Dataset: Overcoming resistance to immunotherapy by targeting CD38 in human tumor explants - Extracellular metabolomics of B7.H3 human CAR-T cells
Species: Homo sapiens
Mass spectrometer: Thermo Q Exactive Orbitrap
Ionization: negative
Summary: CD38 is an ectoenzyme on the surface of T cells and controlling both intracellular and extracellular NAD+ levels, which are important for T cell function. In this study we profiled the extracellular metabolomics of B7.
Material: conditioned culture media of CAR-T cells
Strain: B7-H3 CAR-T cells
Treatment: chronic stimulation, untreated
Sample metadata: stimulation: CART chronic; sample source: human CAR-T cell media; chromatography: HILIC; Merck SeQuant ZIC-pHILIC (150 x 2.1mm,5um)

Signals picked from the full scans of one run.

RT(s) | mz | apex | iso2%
1066 | 468.854 | 9.7e5 | -
1066 | 103.413 | 8.8e5 | -
1066 | 655.289 | 8.6e5 | -
1066 | 653.794 | 7.9e5 | -
1066 | 944.693 | 7.5e5 | -
1066 | 811.737 | 7.0e5 | -
1066 | 814.237 | 6.7e5 | -
1066 | 844.081 | 6.4e5 | -
1066 | 417.894 | 5.9e5 | -
1066 | 87.974 | 5.7e5 | -
1066 | 93.861 | 4.4e5 | -
1066 | 93.859 | 4.1e5 | -
1066 | 142.982 | 3.7e5 | -
1066 | 105.634 | 2.7e5 | -
1067 | 898.207 | 2.3e6 | -
1067 | 931.191 | 2.0e6 | -
1067 | 271.937 | 1.9e6 | -
1067 | 860.383 | 1.5e6 | -
1067 | 782.078 | 1.5e6 | -
1067 | 387.877 | 1.5e6 | -
1067 | 661.449 | 1.5e6 | -
1067 | 590.813 | 1.5e6 | -
1067 | 780.760 | 1.4e6 | -
1067 | 402.883 | 1.4e6 | -
1067 | 838.728 | 1.3e6 | -
1067 | 527.328 | 1.3e6 | -
1067 | 845.394 | 1.1e6 | -
1067 | 79.863 | 1.0e6 | -
1067 | 377.902 | 9.8e5 | -
1067 | 76.200 | 9.3e5 | -
1067 | 354.892 | 8.9e5 | -
1067 | 384.875 | 8.8e5 | -
1067 | 810.072 | 8.4e5 | -
1067 | 347.907 | 7.8e5 | -
1067 | 747.090 | 7.2e5 | -
1067 | 769.773 | 7.1e5 | -
1067 | 331.893 | 5.5e5 | -
1067 | 242.944 | 5.2e5 | -
1067 | 97.526 | 4.5e5 | -
1068 | 909.034 | 1.6e6 | -
